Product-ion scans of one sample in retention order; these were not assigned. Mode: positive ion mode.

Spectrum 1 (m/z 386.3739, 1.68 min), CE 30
92.1025 21
226.1092 10
323.8067 9
328.3202 100
338.4150 10

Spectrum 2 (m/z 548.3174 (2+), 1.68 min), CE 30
76.5459 14
85.6058 15
179.0488 16
184.0734 100
186.7588 14
275.7068 16
541.4980 15

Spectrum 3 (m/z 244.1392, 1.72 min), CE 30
101.0087 24
119.0191 100
124.0247 6
137.0292 23
142.0349 61
143.0549 4
145.9110 3
160.0460 17
161.0658 85
161.1872 3
179.0763 47
184.0823 4

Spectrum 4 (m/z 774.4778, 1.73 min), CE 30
92.1031 100
106.9804 37
149.9186 34
304.6874 32

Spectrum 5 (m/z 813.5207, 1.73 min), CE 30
66.9751 49
87.0955 44
92.1012 74
102.0918 100
166.1592 65
168.1382 84
337.8437 64
362.2013 63
602.1755 54
609.0204 63
733.0134 54
751.9225 49

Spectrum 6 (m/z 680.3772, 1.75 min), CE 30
65.0823 28
79.0550 25
139.0698 31
184.0733 100
370.1388 32
472.5150 32
556.3630 32

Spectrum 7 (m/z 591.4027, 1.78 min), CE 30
59.0612 100

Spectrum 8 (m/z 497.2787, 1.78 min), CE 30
59.0612 41
66.8950 23
92.1012 31
92.1058 26
104.1075 28
184.0732 28
254.0169 25
388.0625 30
397.9192 24
441.2123 28
497.2780 100

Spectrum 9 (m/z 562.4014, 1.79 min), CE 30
60.5740 8
66.3505 8
74.9201 8
88.1127 100
92.1019 24
129.5463 9
139.2627 9
149.6685 8
158.6824 10
254.6855 10

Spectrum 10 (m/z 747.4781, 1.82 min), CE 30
59.0613 100

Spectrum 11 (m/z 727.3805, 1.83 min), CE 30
73.0445 23
92.1040 100
93.8835 23
203.9953 26
379.2714 29
486.2739 33
727.3740 93

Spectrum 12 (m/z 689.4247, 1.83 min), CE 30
91.1244 17
92.1050 49
112.0615 20
154.0555 18
205.1209 17
209.1176 33
237.1124 100
261.7605 20
293.1739 27
392.9960 17
470.1366 18
544.8137 19

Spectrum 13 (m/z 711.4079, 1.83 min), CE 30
92.1013 27
92.1061 16
118.9955 15
702.1163 15
711.4011 100

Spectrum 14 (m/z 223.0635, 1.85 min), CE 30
61.9321 28
66.9730 27
92.1024 88
107.9493 35
116.1063 31
149.0235 100
200.9380 33
223.0637 57

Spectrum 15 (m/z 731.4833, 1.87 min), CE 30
59.0613 100
304.1942 3

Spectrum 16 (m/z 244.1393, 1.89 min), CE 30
78.0691 3
79.8752 4
92.1032 8
101.0088 31
119.0191 100
124.0246 9
137.0293 29
142.0348 66
143.0561 4
160.0459 17
161.0658 99
179.0761 57
184.0834 7
199.0462 4

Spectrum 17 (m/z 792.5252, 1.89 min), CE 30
60.9827 53
112.9885 52
120.1089 72
184.0733 100
186.8878 64
552.7352 67
645.3634 73
699.9756 67
701.4290 72

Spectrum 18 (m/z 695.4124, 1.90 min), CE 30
92.1025 100
166.0542 33
184.0733 37
248.7773 37
695.4127 80

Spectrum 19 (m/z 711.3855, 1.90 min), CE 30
56.9072 59
78.9046 63
89.0597 69
92.1031 100
208.1604 65
347.2676 69
352.1492 92

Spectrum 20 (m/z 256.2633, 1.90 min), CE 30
88.0761 10
104.9198 10
256.2624 100

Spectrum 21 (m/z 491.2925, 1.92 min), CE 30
59.0612 100
267.0420 23
323.1043 43
379.1668 48

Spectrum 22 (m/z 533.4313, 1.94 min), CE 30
51.0566 3
59.0613 8
86.9069 3
92.1026 9
178.0872 4
180.1528 4
241.2470 4
288.7417 4
533.4315 100

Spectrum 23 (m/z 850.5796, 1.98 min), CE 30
92.1054 11
139.8743 7
160.1250 8
184.0731 100
195.8912 7
316.7310 8
405.1813 9
487.0411 9
552.9735 8

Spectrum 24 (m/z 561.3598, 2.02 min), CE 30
59.0613 17
69.0706 20
83.0499 20
92.1025 15
96.9956 49
111.0115 17
147.0474 49
149.0597 18
163.0785 38
163.1117 63
219.1744 100
445.2152 12
449.2335 24
505.2976 61

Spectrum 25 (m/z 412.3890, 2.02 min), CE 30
59.0613 100
92.1001 4
92.1060 5

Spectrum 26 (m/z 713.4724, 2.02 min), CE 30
57.0312 10
59.0612 100
92.1022 15
138.8487 11
378.7771 13

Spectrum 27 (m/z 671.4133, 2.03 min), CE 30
219.1004 28
219.1729 23
222.1426 21
671.4167 100

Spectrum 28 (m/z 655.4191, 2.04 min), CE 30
59.0612 4
92.1036 5
203.1073 10
259.1689 100

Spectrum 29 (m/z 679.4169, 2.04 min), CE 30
82.8694 1
92.1031 2
184.0732 1
204.2164 1
219.1749 1
267.1267 1
401.2321 1
435.8862 1
462.4737 1
679.4173 100

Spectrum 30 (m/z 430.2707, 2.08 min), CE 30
59.0612 22
92.1058 9
132.0065 9
133.0044 17
133.9886 12
151.0149 17
157.0045 11
173.0334 13
174.0307 38
175.0140 19
191.0437 11
192.0413 100
311.2935 10
372.2173 17

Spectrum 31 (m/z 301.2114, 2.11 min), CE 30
92.1020 53
110.1444 15
114.8509 18
115.8449 17
301.2119 100

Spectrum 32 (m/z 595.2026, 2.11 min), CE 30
59.0613 100
92.1047 3
489.0650 4

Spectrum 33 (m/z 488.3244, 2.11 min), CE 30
59.0612 26
82.0379 7
92.0999 15
92.1059 15
99.9318 7
133.0042 8
152.0423 7
174.0311 29
175.0149 13
192.0413 100
227.9092 7
268.2299 8
372.2180 25
430.2731 17

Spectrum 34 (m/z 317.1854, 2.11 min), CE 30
75.0792 18
116.0165 18
138.1620 19
248.9245 21
257.2667 100

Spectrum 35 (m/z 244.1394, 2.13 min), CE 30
90.8973 4
101.0087 23
119.0191 100
124.0246 9
129.9328 4
137.0200 6
137.0294 29
142.0349 60
160.0454 14
161.0659 78
179.0766 48
184.0823 6

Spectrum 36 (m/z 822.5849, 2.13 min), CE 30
61.9193 5
86.0972 7
92.1011 14
92.1059 6
152.9014 6
184.0732 100
212.0601 6
293.8544 6
637.8400 6
790.9243 6

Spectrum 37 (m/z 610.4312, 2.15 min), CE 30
51.9167 10
56.9157 11
92.1016 49
151.0755 100
162.0103 11
331.9880 12
466.2540 12

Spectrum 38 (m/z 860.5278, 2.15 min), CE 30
60.7299 20
61.1758 20
63.1717 18
96.2900 23
126.6876 21
184.0733 100
716.5621 22

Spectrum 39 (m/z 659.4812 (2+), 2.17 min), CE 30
92.1000 90
92.1060 100
115.8435 49
133.0862 69
867.5320 56
1095.3502 66

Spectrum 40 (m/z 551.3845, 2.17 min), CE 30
59.0613 100
92.1024 19
116.0854 9
543.2956 11

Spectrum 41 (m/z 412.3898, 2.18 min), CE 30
52.5622 6
59.0613 100
59.7783 7
63.2942 7
73.7315 7
92.1041 15
105.6538 7
149.9559 9
184.3196 9
340.5856 8

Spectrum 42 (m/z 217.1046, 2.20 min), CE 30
61.9219 4
92.0998 5
92.1051 6
114.0918 9
152.0708 5
155.0699 6
217.1044 100

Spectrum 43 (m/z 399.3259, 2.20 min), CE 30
59.0611 88
85.1020 32
102.8634 30
175.1112 37
399.3220 100

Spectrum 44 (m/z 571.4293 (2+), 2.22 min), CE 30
89.0603 100
92.1039 90
92.7495 43
99.3430 46
102.0685 39
109.6262 44
110.9682 41
133.0864 51
138.1188 52
146.0926 39
177.1110 41
311.9665 40
464.4926 41
1091.5896 46

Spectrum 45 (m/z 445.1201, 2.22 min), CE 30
59.0613 100
73.0473 19
91.0580 15
92.1027 14
312.7680 15
327.1155 12
359.0274 33
417.8228 14

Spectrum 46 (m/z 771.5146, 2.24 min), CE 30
59.0612 100
92.1011 19
92.1058 16
137.0811 13
141.8578 14
145.0302 15
180.0054 14
279.2189 16
320.1518 14
395.3478 14
405.9370 17
508.4676 15

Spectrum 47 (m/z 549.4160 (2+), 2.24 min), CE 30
87.8747 39
89.0600 100
92.1041 90
96.7387 44
133.0857 78
150.7002 40
168.3494 47
183.2139 48
264.2411 43
266.7993 50
288.5910 48
290.3913 43
452.1545 46
828.3188 53

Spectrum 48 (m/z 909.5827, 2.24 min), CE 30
92.1008 100
92.1062 94
108.8441 52
133.8326 58
146.9956 49
191.9389 54
569.3049 56

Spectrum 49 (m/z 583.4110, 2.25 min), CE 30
59.0611 100
88.8913 26
307.9868 32
436.5349 30

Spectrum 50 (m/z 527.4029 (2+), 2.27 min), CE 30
95.6674 95
148.9128 100
211.2663 96
672.3154 98

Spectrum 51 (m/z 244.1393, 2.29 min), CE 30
60.0022 3
73.9964 4
83.0863 4
101.0087 31
119.0192 100
124.0247 6
137.0296 22
142.0349 55
143.0558 4
160.0455 17
161.0658 83
179.0764 43

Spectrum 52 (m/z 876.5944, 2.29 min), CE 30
62.4625 7
67.2247 7
73.5893 8
105.2232 9
184.0731 100
185.6886 7
282.7950 9
599.4344 10

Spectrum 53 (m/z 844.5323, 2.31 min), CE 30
88.9437 24
92.1055 43
184.0732 100
772.6637 26

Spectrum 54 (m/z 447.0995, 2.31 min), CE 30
53.0049 18
59.0612 100
65.0320 22
73.0474 36
91.0580 29
92.1043 22
225.2122 22
280.3120 24
298.7189 27
359.0316 34
405.4384 24

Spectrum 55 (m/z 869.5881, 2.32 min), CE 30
92.1035 100
134.1245 57
271.1592 58
295.0273 54
504.6085 60

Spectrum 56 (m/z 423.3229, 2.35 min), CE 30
55.9474 28
59.0612 60
92.1009 79
92.1067 58
108.8911 30
204.2356 25
423.3214 100

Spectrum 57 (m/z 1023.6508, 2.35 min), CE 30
70.8824 48
92.1007 94
92.1058 100
126.0051 60
293.8195 55
353.8917 51
388.8258 57
755.5828 70

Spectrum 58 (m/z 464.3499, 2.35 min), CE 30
59.0612 7
82.0499 4
92.1017 6
142.0731 5
210.0369 5
250.9272 5
252.7274 7
375.1059 5
418.3845 6
423.3226 100
441.3284 7

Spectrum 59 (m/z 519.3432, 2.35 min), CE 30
59.0613 100
400.0244 5
462.2514 5
473.9969 4

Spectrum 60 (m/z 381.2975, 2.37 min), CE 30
89.8753 25
92.1023 44
106.0492 24
265.2712 56
381.2961 100

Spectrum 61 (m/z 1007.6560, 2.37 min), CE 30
92.1025 100
152.1175 46
198.0274 43
320.8923 45
364.1535 52
558.8026 46
750.7361 45

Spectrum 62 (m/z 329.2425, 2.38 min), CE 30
59.0614 21
98.9848 54
112.8391 22
329.2423 100

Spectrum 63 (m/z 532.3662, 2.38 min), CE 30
59.0613 100
92.1024 86
347.0192 17
474.7750 21

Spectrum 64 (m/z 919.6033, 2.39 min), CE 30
92.1016 100
123.0474 25
344.1554 29
395.0943 32
750.8980 32

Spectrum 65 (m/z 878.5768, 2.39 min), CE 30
83.0499 25
92.0997 21
92.1050 28
149.0602 15
163.1113 39
184.0735 16
219.1742 32
415.1751 100
471.2393 78
527.2979 79
563.2271 32
619.2869 23
675.3474 24
731.4062 21

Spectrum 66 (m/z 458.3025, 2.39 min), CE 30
59.0611 31
92.1030 26
133.0044 23
133.9891 13
151.0150 13
173.0330 13
174.0311 25
175.0145 19
191.0431 11
192.0415 100
400.2531 16
431.9488 10

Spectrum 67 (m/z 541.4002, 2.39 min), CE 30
59.0612 100
61.9405 6
92.1037 15
119.9881 7
125.0075 7
220.8531 6
242.2263 6
341.3202 8

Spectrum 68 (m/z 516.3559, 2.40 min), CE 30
59.0612 40
66.0964 12
92.1018 21
113.1541 17
133.0047 19
174.0308 40
180.0421 16
192.0415 100
400.2483 25
409.6899 15
458.3011 32

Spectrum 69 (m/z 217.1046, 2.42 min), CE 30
92.1008 11
114.0911 6
154.8880 5
194.0105 7
217.1044 100

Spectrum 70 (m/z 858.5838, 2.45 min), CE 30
86.0970 9
92.1013 20
103.8920 5
110.0345 7
151.8992 7
184.0733 100
781.4123 7

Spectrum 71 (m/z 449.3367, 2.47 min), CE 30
59.0612 100

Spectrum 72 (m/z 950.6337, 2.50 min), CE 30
203.1063 7
219.1752 3
259.1690 100
267.1228 3

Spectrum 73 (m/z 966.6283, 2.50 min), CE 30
92.1034 100
129.9275 18
237.1125 94
248.2619 19
310.2721 21
385.3410 22
451.2903 18
483.2356 21
495.8777 20

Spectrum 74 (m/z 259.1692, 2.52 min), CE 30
71.0863 18
92.0998 16
92.1056 27
101.0598 44
111.0445 42
129.0547 57
147.0654 24
175.9849 28
203.1066 36
259.1693 100

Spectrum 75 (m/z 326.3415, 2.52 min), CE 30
62.1545 6
64.7916 7
92.1014 10
155.7925 9
326.3412 100

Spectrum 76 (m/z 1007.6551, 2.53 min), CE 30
186.2395 90
205.1133 85
218.2167 83
267.0154 81
419.0266 93
423.0917 100
466.8410 94

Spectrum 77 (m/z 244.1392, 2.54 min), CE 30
87.8888 5
92.1037 21
97.1263 6
101.0089 28
116.9776 5
119.0190 100
124.0243 11
137.0293 25
142.0349 57
160.0451 16
161.0658 91
179.0762 35
184.0809 6
227.8445 5

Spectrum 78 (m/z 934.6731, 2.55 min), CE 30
91.9912 11
105.0589 11
184.0730 100
240.1775 14
371.8417 12
528.4036 12
580.2000 13
640.4413 15

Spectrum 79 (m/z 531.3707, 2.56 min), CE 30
55.4030 3
58.2413 3
59.0613 100
68.7235 4
71.1344 3
87.8512 5
92.1021 5
186.7463 4
287.8651 4
301.6480 5

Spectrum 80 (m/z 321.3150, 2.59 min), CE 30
76.0032 73
111.1173 100
149.0225 77
292.0741 79
321.3184 85

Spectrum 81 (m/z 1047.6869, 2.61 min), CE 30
92.1045 100
200.0166 46
215.0043 53
815.9968 49
841.1902 56

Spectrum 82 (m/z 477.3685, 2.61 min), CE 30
59.0612 100
92.1024 15
322.7823 4
345.4245 4

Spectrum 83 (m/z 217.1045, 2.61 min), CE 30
51.9599 4
92.0994 5
92.1046 16
165.1494 5
217.1045 100

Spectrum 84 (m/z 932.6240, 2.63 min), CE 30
92.1036 18
113.0925 4
203.1070 7
259.1692 100
359.1870 5
561.3181 5
616.7583 4
787.0812 5
827.3872 5
899.2975 5

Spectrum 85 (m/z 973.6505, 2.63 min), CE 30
92.1001 50
92.1051 100
220.9186 45
226.9503 40
341.2516 52
358.2918 47
677.2771 52

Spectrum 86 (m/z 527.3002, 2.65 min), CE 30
59.0612 12
79.8873 3
83.0498 22
92.1012 10
149.0599 15
159.0808 4
163.1116 100
173.1911 4
231.2384 4
289.8069 4
365.1947 10
471.2406 5
491.7225 4
527.2993 42

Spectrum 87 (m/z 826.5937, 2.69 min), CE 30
60.0817 5
86.0969 9
91.0233 5
92.1009 7
129.1241 6
173.8962 4
176.8701 5
184.0732 100
203.9117 5
359.7147 5

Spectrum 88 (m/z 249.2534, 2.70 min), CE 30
92.1038 24
118.1230 39
132.1382 100
177.8888 6

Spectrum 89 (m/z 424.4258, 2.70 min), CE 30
59.0613 100
59.0639 13
83.0847 15
159.8033 23

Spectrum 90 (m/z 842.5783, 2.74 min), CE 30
59.0612 90
59.9702 23
92.1026 100
109.9879 27
184.0731 38
204.0754 26
226.1923 35

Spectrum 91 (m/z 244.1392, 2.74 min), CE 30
101.0089 28
119.0191 100
124.0244 7
137.0294 25
142.0349 54
144.0768 5
160.0455 18
161.0660 75
179.0765 32
188.1711 6
219.1666 6

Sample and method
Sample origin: Homo sapiens
MS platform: Thermo Q Exactive Orbitrap
Study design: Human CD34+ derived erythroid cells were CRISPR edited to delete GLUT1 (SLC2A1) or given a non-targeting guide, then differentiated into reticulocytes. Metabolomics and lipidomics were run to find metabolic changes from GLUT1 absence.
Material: cultured CD34+-derived reticulocytes
Method: lipidomics, positive mode
Extract: MeOH:MeCN:H2O (5:3:2)
Data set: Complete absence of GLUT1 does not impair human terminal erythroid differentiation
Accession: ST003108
